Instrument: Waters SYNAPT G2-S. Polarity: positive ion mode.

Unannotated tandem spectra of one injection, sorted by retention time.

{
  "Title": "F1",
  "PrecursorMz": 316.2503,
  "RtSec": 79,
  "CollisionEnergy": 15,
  "msms": [[81.0628, 1], [84.0734, 4], [85.0212, 64], [85.0949, 1], [86.0243, 3], [95.0786, 2], [129.0717, 2], [144.0962, 12], [155.1378, 3], [257.1721, 12], [258.1755, 2], [316.2491, 100]]
}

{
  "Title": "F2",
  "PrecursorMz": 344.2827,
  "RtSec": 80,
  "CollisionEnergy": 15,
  "msms": [[84.0742, 2], [85.0214, 41], [86.0243, 2], [95.0785, 1], [109.0947, 2], [144.0957, 7], [183.1694, 2], [201.1806, 1], [285.2054, 9], [286.2084, 3], [344.2825, 100]]
}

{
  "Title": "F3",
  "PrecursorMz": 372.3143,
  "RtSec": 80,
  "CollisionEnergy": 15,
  "msms": [[81.0620, 1], [84.0740, 1], [85.0212, 25], [86.0248, 1], [95.0787, 1], [109.0933, 1], [144.0961, 10], [211.1996, 1], [229.2199, 1], [239.9488, 1], [313.2377, 12], [314.2371, 2], [314.2454, 1], [348.3252, 1], [372.3148, 100]]
}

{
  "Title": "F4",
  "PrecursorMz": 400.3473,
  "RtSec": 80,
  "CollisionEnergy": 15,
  "msms": [[67.0473, 1], [71.0790, 1], [84.0727, 2], [85.0213, 22], [86.0219, 1], [129.0701, 1], [144.0959, 9], [148.0895, 1], [216.1178, 1], [240.2343, 1], [276.1339, 1], [282.8279, 1], [333.3154, 1], [341.2690, 4], [342.1215, 1], [342.2720, 2], [396.3853, 1], [400.3477, 100]]
}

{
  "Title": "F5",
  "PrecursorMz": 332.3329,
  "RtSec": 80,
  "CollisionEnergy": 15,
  "msms": [[91.0470, 26], [92.0534, 1], [229.0686, 1], [240.2660, 48], [241.2678, 9], [279.1242, 1], [332.3326, 100]]
}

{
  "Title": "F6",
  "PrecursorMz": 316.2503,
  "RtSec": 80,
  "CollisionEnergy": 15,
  "msms": [[84.0735, 3], [85.0214, 69], [86.0250, 4], [95.0782, 2], [144.0960, 13], [155.1373, 4], [257.1730, 15], [258.1773, 3], [316.2495, 100]]
}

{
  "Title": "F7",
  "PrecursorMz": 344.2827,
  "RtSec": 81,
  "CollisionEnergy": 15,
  "msms": [[85.0213, 44], [85.0939, 1], [86.0241, 1], [95.0786, 1], [109.0938, 1], [144.0962, 9], [145.0985, 1], [183.1691, 2], [285.2045, 12], [286.2087, 1], [344.2821, 100]]
}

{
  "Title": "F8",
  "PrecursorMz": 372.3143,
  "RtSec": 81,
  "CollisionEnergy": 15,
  "msms": [[71.0782, 1], [71.0947, 1], [84.0737, 1], [85.0209, 34], [86.0246, 2], [95.0789, 1], [137.1275, 1], [144.0954, 6], [158.0892, 1], [211.2025, 2], [313.2385, 12], [314.2437, 3], [372.3145, 100]]
}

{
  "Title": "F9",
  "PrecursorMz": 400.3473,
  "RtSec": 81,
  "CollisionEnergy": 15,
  "msms": [[85.0208, 22], [86.0280, 1], [89.0517, 2], [95.0768, 1], [144.0964, 5], [145.0966, 1], [145.1162, 1], [167.1045, 1], [221.2203, 1], [239.2260, 1], [239.2349, 1], [240.2457, 1], [312.9734, 2], [341.2694, 13], [342.2742, 4], [374.0983, 1], [382.6726, 1], [400.3467, 100]]
}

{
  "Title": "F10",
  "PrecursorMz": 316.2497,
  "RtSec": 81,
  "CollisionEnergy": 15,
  "msms": [[71.0791, 3], [84.0735, 3], [85.0211, 84], [86.0246, 7], [95.0784, 2], [129.0729, 3], [144.0960, 16], [155.1376, 2], [257.1729, 17], [316.2491, 100]]
}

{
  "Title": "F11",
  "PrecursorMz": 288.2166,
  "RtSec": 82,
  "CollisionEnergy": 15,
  "msms": [[67.0474, 2], [84.0742, 7], [85.0213, 100], [86.0242, 5], [127.1056, 4], [129.0706, 2], [144.0961, 19], [229.1408, 22], [230.1422, 3], [288.2163, 76]]
}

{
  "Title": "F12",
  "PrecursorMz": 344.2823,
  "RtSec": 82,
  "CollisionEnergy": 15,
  "msms": [[67.0455, 2], [84.0720, 2], [85.0212, 50], [85.0514, 1], [85.0935, 2], [86.0240, 3], [87.0267, 1], [109.0932, 3], [129.0751, 1], [144.0961, 11], [145.0993, 2], [183.1689, 3], [285.2031, 8], [285.2105, 4], [285.2860, 1], [286.2079, 7], [309.0100, 1], [344.2821, 100]]
}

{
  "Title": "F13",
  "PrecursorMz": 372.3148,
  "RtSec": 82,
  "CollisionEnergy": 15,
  "msms": [[67.0469, 1], [69.0639, 1], [84.0727, 1], [85.0213, 30], [85.0959, 1], [86.0233, 2], [95.0771, 4], [103.0696, 1], [109.0935, 3], [144.0950, 7], [211.2033, 2], [250.9664, 1], [256.9154, 1], [313.2381, 15], [314.2399, 5], [325.0015, 2], [356.1240, 1], [372.3141, 100]]
}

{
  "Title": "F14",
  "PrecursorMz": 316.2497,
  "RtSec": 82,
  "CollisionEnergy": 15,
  "msms": [[81.0636, 2], [84.0736, 3], [85.0214, 76], [85.0954, 2], [86.0252, 3], [144.0956, 14], [155.1384, 3], [257.1734, 14], [258.1772, 3], [316.2501, 100]]
}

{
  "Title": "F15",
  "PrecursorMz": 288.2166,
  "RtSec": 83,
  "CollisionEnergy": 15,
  "msms": [[84.0732, 4], [85.0211, 100], [86.0251, 6], [127.1054, 3], [144.0959, 15], [229.1403, 13], [288.2166, 68]]
}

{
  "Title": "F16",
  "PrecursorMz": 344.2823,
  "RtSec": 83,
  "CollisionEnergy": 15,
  "msms": [[60.0728, 1], [81.0621, 3], [84.0731, 3], [85.0209, 53], [86.0259, 5], [95.0774, 1], [96.0832, 1], [109.0939, 2], [144.0960, 13], [183.1703, 5], [216.1126, 2], [285.2058, 13], [286.2128, 3], [297.9183, 1], [327.9673, 1], [344.2812, 100]]
}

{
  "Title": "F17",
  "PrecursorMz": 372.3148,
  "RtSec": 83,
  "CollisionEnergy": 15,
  "msms": [[84.0731, 1], [85.0214, 35], [85.0756, 1], [85.0931, 3], [86.0239, 1], [89.0531, 2], [95.0782, 2], [98.0904, 2], [130.0752, 1], [144.0959, 5], [145.0995, 2], [212.2030, 3], [229.2127, 2], [250.9650, 1], [311.3166, 2], [313.2372, 8], [314.2409, 4], [372.3142, 100]]
}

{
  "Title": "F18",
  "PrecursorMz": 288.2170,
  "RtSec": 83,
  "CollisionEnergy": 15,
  "msms": [[84.0736, 4], [85.0212, 100], [86.0240, 4], [109.0937, 2], [127.1054, 2], [144.0955, 22], [229.1402, 12], [288.2163, 74]]
}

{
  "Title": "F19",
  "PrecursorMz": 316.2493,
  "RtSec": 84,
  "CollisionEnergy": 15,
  "msms": [[85.0212, 71], [95.0785, 2], [144.0965, 13], [155.1382, 3], [257.1723, 12], [316.2499, 100]]
}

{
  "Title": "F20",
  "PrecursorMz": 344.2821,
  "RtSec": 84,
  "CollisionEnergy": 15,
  "msms": [[57.0265, 1], [84.0727, 1], [85.0212, 40], [86.0240, 6], [98.0886, 2], [107.0441, 1], [109.0939, 1], [144.0955, 5], [145.0941, 1], [183.1728, 4], [185.1764, 1], [200.9112, 1], [201.1795, 1], [211.2032, 1], [216.1137, 1], [285.2040, 12], [286.2090, 1], [344.2831, 100]]
}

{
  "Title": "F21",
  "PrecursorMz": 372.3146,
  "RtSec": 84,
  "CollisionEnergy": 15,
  "msms": [[55.0461, 2], [81.0625, 3], [84.0727, 2], [85.0222, 47], [95.0789, 2], [97.0929, 2], [109.0949, 5], [137.1292, 1], [144.0959, 7], [211.2014, 2], [283.2637, 2], [313.2362, 8], [313.2433, 3], [314.2395, 4], [325.8291, 2], [355.2752, 2], [356.0713, 4], [372.3154, 100]]
}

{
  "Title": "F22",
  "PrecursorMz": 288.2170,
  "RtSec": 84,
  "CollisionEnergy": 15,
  "msms": [[84.0734, 4], [85.0213, 100], [86.0246, 5], [127.1054, 3], [144.0961, 15], [229.1409, 14], [288.2169, 75]]
}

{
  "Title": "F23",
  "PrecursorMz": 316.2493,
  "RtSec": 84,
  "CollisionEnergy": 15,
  "msms": [[84.0735, 5], [85.0213, 72], [86.0244, 3], [95.0803, 2], [144.0958, 18], [155.1369, 3], [257.1741, 12], [316.2486, 100]]
}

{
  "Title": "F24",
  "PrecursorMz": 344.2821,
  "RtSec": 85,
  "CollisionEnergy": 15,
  "msms": [[84.0710, 3], [84.0745, 3], [85.0211, 63], [86.0246, 2], [86.0273, 2], [95.0777, 3], [97.0962, 2], [129.0704, 5], [130.0747, 2], [144.0963, 10], [183.1683, 6], [183.1739, 2], [199.0870, 2], [202.1884, 2], [285.2036, 16], [288.0030, 2], [327.9820, 2], [344.2827, 100]]
}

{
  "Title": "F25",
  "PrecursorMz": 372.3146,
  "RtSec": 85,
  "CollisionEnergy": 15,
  "msms": [[85.0213, 39], [86.0239, 3], [86.0533, 3], [109.0962, 2], [144.0959, 16], [145.0994, 2], [145.1151, 3], [211.2020, 4], [229.2137, 2], [257.0952, 2], [267.9941, 2], [290.1443, 8], [313.2371, 14], [314.2462, 12], [316.2454, 2], [357.0719, 2], [358.2013, 2], [372.3149, 100]]
}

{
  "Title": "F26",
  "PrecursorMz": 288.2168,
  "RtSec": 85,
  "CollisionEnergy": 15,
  "msms": [[84.0744, 4], [85.0213, 100], [86.0244, 4], [127.1067, 3], [144.0956, 19], [229.1401, 12], [288.2162, 79]]
}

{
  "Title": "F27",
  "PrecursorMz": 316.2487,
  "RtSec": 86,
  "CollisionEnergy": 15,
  "msms": [[71.0794, 2], [84.0737, 4], [85.0212, 70], [86.0245, 4], [95.0779, 4], [144.0959, 16], [155.1393, 6], [257.1692, 13], [257.1750, 7], [258.1733, 1], [258.1824, 2], [259.1779, 1], [316.2494, 100]]
}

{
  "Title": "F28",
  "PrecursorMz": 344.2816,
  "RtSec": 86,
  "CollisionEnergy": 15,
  "msms": [[67.0472, 3], [84.0727, 2], [85.0210, 69], [95.0802, 3], [109.0962, 2], [144.0960, 10], [145.0988, 2], [183.1695, 4], [201.1787, 5], [217.7862, 2], [232.1282, 2], [241.2348, 2], [285.2033, 24], [303.7278, 2], [326.9876, 5], [327.9617, 3], [335.3897, 3], [344.2810, 100]]
}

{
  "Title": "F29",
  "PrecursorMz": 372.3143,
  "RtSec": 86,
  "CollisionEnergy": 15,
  "msms": [[84.0741, 1], [85.0214, 30], [85.1082, 1], [86.0259, 2], [95.0787, 2], [97.0952, 3], [105.0659, 1], [115.0819, 2], [130.0596, 2], [144.0945, 5], [144.1016, 2], [149.0121, 1], [218.1113, 1], [262.1259, 1], [313.2363, 8], [314.2421, 5], [341.0238, 2], [372.3153, 100]]
}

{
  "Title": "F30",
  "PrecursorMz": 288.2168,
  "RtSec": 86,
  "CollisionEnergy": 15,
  "msms": [[84.0734, 5], [85.0213, 100], [86.0243, 7], [127.1043, 4], [129.0720, 3], [144.0956, 17], [145.0986, 2], [229.1409, 14], [288.2164, 67]]
}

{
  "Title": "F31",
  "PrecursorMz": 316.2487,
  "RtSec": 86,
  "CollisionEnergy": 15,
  "msms": [[84.0728, 3], [85.0214, 61], [85.0956, 2], [86.0244, 5], [95.0782, 3], [129.0741, 1], [144.0952, 13], [155.1378, 3], [257.1738, 9], [258.1765, 2], [316.2497, 100]]
}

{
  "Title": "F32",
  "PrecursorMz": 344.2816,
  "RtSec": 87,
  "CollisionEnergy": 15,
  "msms": [[79.0476, 1], [84.0711, 1], [84.0743, 1], [85.0215, 34], [129.0742, 1], [130.0790, 2], [133.0802, 1], [144.0944, 9], [146.1052, 1], [183.1684, 3], [217.0966, 1], [285.1965, 2], [285.2068, 8], [298.9287, 1], [304.0760, 1], [326.9694, 1], [328.9663, 1], [344.2823, 100]]
}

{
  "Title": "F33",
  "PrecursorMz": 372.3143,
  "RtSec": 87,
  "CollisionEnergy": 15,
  "msms": [[81.0629, 2], [84.0731, 3], [85.0211, 38], [86.0243, 2], [96.0811, 2], [129.0720, 3], [139.1071, 1], [144.0958, 6], [145.1006, 2], [181.0476, 1], [275.2556, 1], [294.0133, 1], [313.2372, 10], [314.2395, 3], [329.7330, 1], [355.0705, 1], [356.0715, 1], [372.3150, 100]]
}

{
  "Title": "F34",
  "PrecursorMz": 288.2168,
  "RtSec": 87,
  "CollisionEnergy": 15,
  "msms": [[57.0626, 2], [84.0735, 5], [85.0212, 100], [86.0255, 5], [109.0946, 2], [127.1070, 2], [144.0960, 17], [229.1401, 13], [288.2169, 68]]
}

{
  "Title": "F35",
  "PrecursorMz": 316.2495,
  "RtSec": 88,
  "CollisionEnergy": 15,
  "msms": [[60.0735, 2], [71.0795, 2], [81.0632, 2], [84.0726, 2], [85.0214, 72], [86.0237, 3], [95.0775, 2], [144.0958, 10], [145.0973, 3], [155.1377, 5], [257.1728, 13], [316.2492, 100]]
}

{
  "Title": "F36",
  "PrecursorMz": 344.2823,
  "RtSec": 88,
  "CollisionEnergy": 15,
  "msms": [[71.0771, 2], [85.0215, 45], [95.0788, 2], [109.0945, 3], [123.1080, 1], [144.0952, 12], [183.1706, 4], [199.9136, 2], [211.2064, 2], [226.2124, 2], [240.2322, 1], [281.7269, 1], [285.2075, 15], [285.2146, 4], [286.2068, 4], [315.1854, 1], [339.8076, 2], [344.2816, 100]]
}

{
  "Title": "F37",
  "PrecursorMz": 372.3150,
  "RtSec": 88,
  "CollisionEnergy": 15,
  "msms": [[81.0644, 1], [84.0709, 1], [84.0744, 1], [85.0214, 31], [95.0784, 1], [129.0721, 3], [135.1088, 1], [144.0958, 5], [197.1020, 1], [211.1999, 2], [211.2063, 2], [216.1212, 1], [229.2162, 1], [313.2359, 12], [314.2405, 3], [314.8213, 1], [324.9899, 1], [372.3150, 100]]
}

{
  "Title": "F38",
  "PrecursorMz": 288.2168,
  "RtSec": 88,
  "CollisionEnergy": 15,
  "msms": [[84.0733, 5], [85.0212, 100], [86.0255, 5], [109.0950, 2], [127.1057, 3], [144.0957, 21], [229.1405, 17], [288.2162, 63]]
}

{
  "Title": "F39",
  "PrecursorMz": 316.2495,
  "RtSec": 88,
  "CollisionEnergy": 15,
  "msms": [[84.0743, 2], [85.0212, 63], [86.0246, 4], [95.0781, 2], [129.0729, 1], [144.0957, 15], [155.1392, 4], [173.1496, 2], [257.1728, 13], [258.1784, 2], [316.2495, 100]]
}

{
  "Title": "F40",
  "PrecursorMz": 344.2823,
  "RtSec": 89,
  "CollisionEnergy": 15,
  "msms": [[81.0610, 2], [84.0743, 3], [85.0215, 34], [108.0713, 1], [109.0940, 1], [120.0636, 1], [133.0797, 1], [144.0960, 13], [165.1633, 1], [212.1999, 1], [285.2076, 11], [286.1588, 1], [286.2105, 2], [287.2060, 1], [300.2060, 1], [325.2149, 2], [327.9753, 1], [344.2820, 100]]
}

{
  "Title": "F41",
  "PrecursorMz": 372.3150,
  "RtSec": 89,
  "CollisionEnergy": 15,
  "msms": [[67.0459, 2], [82.0643, 1], [84.0727, 1], [85.0210, 30], [87.0252, 1], [95.0783, 2], [109.0957, 3], [144.0962, 6], [145.1003, 2], [211.1991, 4], [268.2627, 1], [284.0424, 1], [309.6970, 1], [313.2393, 11], [313.7241, 1], [314.2389, 3], [314.2490, 3], [372.3149, 100]]
}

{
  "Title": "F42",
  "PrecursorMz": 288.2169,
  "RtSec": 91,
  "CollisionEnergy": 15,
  "msms": [[84.0736, 4], [85.0213, 100], [86.0242, 5], [144.0959, 20], [229.1403, 14], [288.2161, 72]]
}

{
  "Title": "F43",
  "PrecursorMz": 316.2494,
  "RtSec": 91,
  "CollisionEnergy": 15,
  "msms": [[57.0645, 2], [60.0738, 5], [84.0730, 4], [85.0212, 94], [85.0939, 2], [86.0246, 8], [91.0471, 2], [95.0772, 5], [132.0823, 2], [144.0957, 22], [145.1016, 5], [189.1604, 2], [226.2114, 3], [257.1728, 11], [259.7339, 2], [316.2496, 100]]
}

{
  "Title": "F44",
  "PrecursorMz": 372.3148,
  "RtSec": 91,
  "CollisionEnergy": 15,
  "msms": [[84.0727, 1], [85.0218, 23], [137.1266, 1], [144.0955, 10], [211.2026, 2], [224.1393, 1], [228.8650, 3], [229.2133, 2], [262.1496, 1], [267.9991, 1], [272.2697, 1], [304.3203, 1], [313.2353, 10], [317.0263, 1], [330.2099, 2], [342.0278, 2], [353.1423, 2], [372.3149, 100]]
}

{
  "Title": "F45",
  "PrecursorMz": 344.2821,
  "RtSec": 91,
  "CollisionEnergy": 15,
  "msms": [[57.0278, 8], [84.0710, 7], [85.0212, 100], [85.0616, 10], [85.8780, 7], [103.0348, 7], [121.0763, 6], [129.0735, 6], [144.0957, 15], [145.1004, 6], [231.0535, 7], [240.2315, 10], [265.3264, 6], [285.2060, 10], [286.2117, 6], [308.8075, 7], [326.9627, 8], [344.2850, 79]]
}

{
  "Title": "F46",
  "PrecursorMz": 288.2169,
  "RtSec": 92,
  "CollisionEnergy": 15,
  "msms": [[84.0737, 4], [85.0214, 100], [86.0249, 4], [127.1047, 4], [144.0953, 15], [229.1407, 12], [288.2168, 74]]
}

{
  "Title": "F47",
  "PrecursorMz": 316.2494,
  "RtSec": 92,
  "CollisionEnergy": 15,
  "msms": [[70.0190, 5], [81.0620, 8], [84.0747, 9], [85.0210, 61], [95.0785, 4], [105.0749, 5], [129.0719, 4], [144.0933, 8], [144.0978, 8], [145.0993, 4], [174.1537, 4], [241.1012, 9], [257.1719, 30], [281.0534, 5], [286.1209, 4], [301.1906, 3], [302.9473, 4], [316.2487, 100]]
}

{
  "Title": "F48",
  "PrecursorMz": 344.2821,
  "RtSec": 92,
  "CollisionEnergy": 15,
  "msms": [[60.0726, 5], [85.0217, 73], [86.0259, 8], [103.0305, 8], [107.0806, 6], [113.0652, 5], [123.1098, 4], [130.0903, 5], [144.0962, 10], [151.1692, 4], [215.0963, 4], [216.1200, 3], [224.9356, 4], [245.2760, 4], [276.1829, 3], [285.2072, 8], [300.2599, 3], [344.2819, 100]]
}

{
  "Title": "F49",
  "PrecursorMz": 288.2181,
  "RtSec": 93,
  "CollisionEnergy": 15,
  "msms": [[84.0735, 4], [85.0212, 100], [86.0243, 5], [127.1053, 4], [144.0960, 19], [229.1400, 14], [288.2164, 83]]
}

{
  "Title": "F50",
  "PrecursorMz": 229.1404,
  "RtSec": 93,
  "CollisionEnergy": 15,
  "msms": [[65.0310, 15], [85.0208, 100], [107.0798, 13], [113.1065, 16], [143.0797, 21], [186.0601, 20], [201.0385, 12], [211.0921, 26]]
}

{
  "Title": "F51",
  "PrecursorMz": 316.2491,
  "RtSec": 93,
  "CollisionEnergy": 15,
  "msms": [[58.0586, 4], [71.0432, 8], [85.0213, 72], [89.0523, 8], [95.0749, 4], [103.0684, 7], [119.0645, 4], [144.0958, 19], [156.1413, 4], [228.1042, 8], [242.1516, 4], [249.1245, 5], [256.2583, 4], [284.9782, 5], [290.2328, 4], [297.1765, 4], [302.1642, 4], [316.2481, 100]]
}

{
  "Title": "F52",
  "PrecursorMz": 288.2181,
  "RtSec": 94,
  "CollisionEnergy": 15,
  "msms": [[84.0738, 3], [85.0211, 100], [86.0247, 5], [127.1063, 3], [144.0961, 19], [229.1400, 16], [288.2164, 76]]
}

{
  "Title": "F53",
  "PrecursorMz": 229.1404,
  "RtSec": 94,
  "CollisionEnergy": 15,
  "msms": [[84.0727, 18], [85.0214, 100], [86.0236, 21], [112.1056, 11], [147.1124, 30], [157.0685, 32], [178.9579, 19], [193.9914, 19], [194.9562, 19], [199.0784, 11], [201.0414, 19]]
}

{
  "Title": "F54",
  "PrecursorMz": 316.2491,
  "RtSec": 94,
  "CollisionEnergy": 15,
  "msms": [[71.0760, 5], [84.0808, 5], [85.0210, 100], [85.0927, 4], [92.9702, 4], [129.0741, 7], [138.8804, 6], [144.0954, 54], [173.1510, 6], [187.1297, 8], [213.1230, 4], [230.1450, 6], [255.2297, 8], [257.1730, 9], [257.1789, 6], [269.1272, 4], [316.2462, 62], [316.2534, 44]]
}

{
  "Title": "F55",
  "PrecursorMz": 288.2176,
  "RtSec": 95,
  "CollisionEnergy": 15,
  "msms": [[84.0739, 3], [85.0216, 100], [86.0250, 4], [129.0722, 2], [144.0961, 15], [229.1403, 13], [288.2166, 69]]
}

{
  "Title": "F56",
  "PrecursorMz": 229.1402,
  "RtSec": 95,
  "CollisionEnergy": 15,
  "msms": [[57.0635, 24], [83.0518, 43], [85.0205, 100], [85.0798, 65], [105.0636, 44], [119.8801, 30], [134.0263, 32], [138.0714, 62], [149.0627, 65], [151.9622, 22], [154.0806, 43], [191.0954, 54], [211.0730, 56]]
}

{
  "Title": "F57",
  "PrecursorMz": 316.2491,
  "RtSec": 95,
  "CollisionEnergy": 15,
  "msms": [[57.0653, 3], [67.0462, 3], [85.0210, 77], [85.0963, 5], [86.0240, 7], [144.0933, 4], [144.0970, 15], [145.0975, 7], [155.1384, 10], [162.1066, 4], [194.1124, 7], [247.1285, 3], [254.2429, 4], [257.1730, 12], [283.0407, 4], [287.1417, 4], [305.0167, 5], [316.2509, 100]]
}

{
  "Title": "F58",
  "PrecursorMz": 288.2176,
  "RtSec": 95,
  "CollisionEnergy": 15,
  "msms": [[84.0739, 3], [85.0213, 100], [86.0243, 4], [127.1044, 3], [144.0957, 17], [229.1405, 14], [230.1436, 2], [288.2167, 70]]
}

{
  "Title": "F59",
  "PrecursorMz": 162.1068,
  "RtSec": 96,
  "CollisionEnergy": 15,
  "msms": [[58.0575, 2], [60.0719, 1], [60.0749, 2], [85.0213, 31], [85.0445, 1], [87.0604, 2], [102.0836, 43], [103.0330, 51], [103.0787, 2], [104.0347, 3], [131.0768, 2], [162.1081, 100]]
}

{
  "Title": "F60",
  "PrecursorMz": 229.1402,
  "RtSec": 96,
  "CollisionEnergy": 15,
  "msms": [[85.0206, 100], [140.0300, 25], [173.1130, 10], [196.0692, 10]]
}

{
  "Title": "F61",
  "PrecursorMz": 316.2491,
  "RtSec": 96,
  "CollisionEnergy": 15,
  "msms": [[57.0261, 3], [71.0800, 6], [85.0217, 82], [86.0239, 3], [88.0699, 4], [144.0956, 8], [145.0989, 4], [162.1123, 4], [162.1227, 5], [183.1707, 4], [226.9270, 6], [242.2191, 3], [257.1687, 4], [257.9581, 3], [299.1386, 13], [300.0887, 4], [311.0893, 5], [316.2485, 100]]
}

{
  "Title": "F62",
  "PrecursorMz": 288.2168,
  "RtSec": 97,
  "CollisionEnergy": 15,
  "msms": [[57.0639, 2], [84.0733, 5], [85.0214, 100], [86.0246, 4], [127.1056, 7], [129.0728, 2], [144.0958, 24], [229.1404, 14], [288.2169, 79]]
}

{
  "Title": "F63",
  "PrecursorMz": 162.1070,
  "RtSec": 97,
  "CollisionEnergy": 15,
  "msms": [[58.0588, 3], [59.0664, 1], [60.0754, 4], [77.9630, 1], [85.0217, 18], [86.0259, 1], [91.0487, 1], [102.0843, 28], [103.0324, 27], [103.0862, 3], [103.1394, 1], [107.0557, 1], [117.8704, 1], [118.0296, 1], [120.0731, 1], [120.8503, 1], [136.0343, 1], [162.1069, 100]]
}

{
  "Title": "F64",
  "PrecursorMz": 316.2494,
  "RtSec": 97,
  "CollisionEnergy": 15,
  "msms": [[81.0639, 6], [85.0210, 100], [86.0240, 6], [91.0486, 9], [92.0514, 6], [103.0659, 7], [129.0710, 6], [135.1097, 6], [144.0954, 55], [148.0738, 5], [171.1669, 11], [173.1472, 19], [212.1922, 7], [228.2251, 8], [257.1747, 28], [281.0974, 7], [301.2000, 7], [316.2471, 56]]
}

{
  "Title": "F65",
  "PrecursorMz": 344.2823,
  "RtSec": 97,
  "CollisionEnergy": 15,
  "msms": [[67.0466, 6], [84.0828, 4], [85.0211, 53], [86.0220, 3], [86.0259, 5], [144.0925, 8], [162.0842, 3], [172.9812, 3], [183.1698, 3], [198.9176, 6], [212.2075, 5], [216.1140, 3], [230.1359, 3], [258.1266, 3], [258.2179, 3], [285.2057, 10], [286.2087, 3], [344.2819, 100]]
}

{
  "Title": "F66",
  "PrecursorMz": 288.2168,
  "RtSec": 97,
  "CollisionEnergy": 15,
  "msms": [[84.0732, 6], [85.0216, 100], [86.0251, 7], [127.1052, 4], [129.0695, 3], [144.0954, 19], [229.1417, 10], [288.2167, 68]]
}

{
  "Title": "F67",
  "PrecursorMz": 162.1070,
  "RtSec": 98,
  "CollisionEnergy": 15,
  "msms": [[57.0264, 2], [59.0667, 3], [60.0724, 1], [61.0764, 1], [85.0212, 21], [102.0840, 28], [103.0323, 43], [104.0354, 1], [105.0366, 1], [145.0573, 1], [148.9775, 2], [162.1073, 100]]
}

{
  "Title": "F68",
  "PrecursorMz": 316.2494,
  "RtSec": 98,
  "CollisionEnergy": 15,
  "msms": [[84.0735, 9], [85.0211, 100], [85.0928, 4], [95.0773, 17], [142.1148, 12], [144.0971, 15], [145.0968, 4], [147.0887, 6], [214.1229, 6], [215.1423, 8], [223.1770, 13], [241.9250, 4], [250.9887, 5], [255.2271, 8], [257.1723, 14], [258.1783, 14], [299.0606, 6], [316.2503, 98]]
}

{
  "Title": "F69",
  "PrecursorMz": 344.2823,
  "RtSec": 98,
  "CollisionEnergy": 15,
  "msms": [[85.0216, 100], [95.0789, 5], [144.0961, 27], [145.0967, 4], [151.0869, 4], [207.0223, 10], [209.1246, 5], [242.2813, 5], [265.0766, 7], [285.1979, 9], [285.2051, 26], [301.1400, 6], [302.2022, 5], [319.2736, 8], [326.9679, 10], [326.9921, 5], [327.9630, 4], [344.2815, 78]]
}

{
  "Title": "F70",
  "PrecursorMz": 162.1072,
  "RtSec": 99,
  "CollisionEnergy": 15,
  "msms": [[58.0578, 1], [60.0736, 5], [85.0217, 26], [85.0527, 2], [86.0238, 2], [102.0844, 37], [103.0315, 35], [103.0863, 2], [103.0898, 4], [104.0360, 1], [105.0337, 1], [120.0742, 2], [147.1152, 1], [162.1064, 100]]
}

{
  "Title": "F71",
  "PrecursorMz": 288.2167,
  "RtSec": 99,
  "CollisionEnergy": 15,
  "msms": [[57.0269, 3], [57.9752, 3], [84.0727, 7], [85.0208, 100], [85.0796, 4], [86.0261, 6], [127.1049, 13], [129.0719, 4], [144.0967, 10], [145.0994, 2], [168.0691, 5], [187.8156, 6], [202.1044, 3], [229.1053, 2], [229.1405, 6], [269.3318, 3], [288.2163, 79]]
}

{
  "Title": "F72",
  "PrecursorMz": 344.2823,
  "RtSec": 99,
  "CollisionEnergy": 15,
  "msms": [[50.9953, 3], [67.0472, 6], [85.0213, 52], [86.0233, 9], [144.0939, 9], [163.1428, 7], [166.8892, 4], [168.0712, 4], [198.9128, 4], [254.2493, 7], [255.2954, 4], [285.1955, 5], [285.2081, 6], [288.1817, 4], [312.0982, 6], [326.9698, 4], [327.9700, 3], [344.2822, 100]]
}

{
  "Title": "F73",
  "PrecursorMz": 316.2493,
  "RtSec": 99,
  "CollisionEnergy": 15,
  "msms": [[71.0765, 3], [76.9188, 5], [84.0727, 6], [85.0218, 87], [144.0956, 21], [178.0769, 4], [197.1093, 5], [202.0174, 4], [220.8792, 6], [241.1894, 5], [242.9199, 8], [257.1715, 16], [257.1793, 4], [257.7160, 4], [259.1758, 5], [265.0658, 3], [300.2339, 5], [316.2494, 100]]
}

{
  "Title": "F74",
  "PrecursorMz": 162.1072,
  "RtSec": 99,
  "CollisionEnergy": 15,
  "msms": [[57.0277, 1], [60.0729, 1], [71.1018, 1], [85.0213, 30], [102.0843, 23], [103.0323, 35], [103.0861, 2], [103.0910, 1], [162.1066, 100]]
}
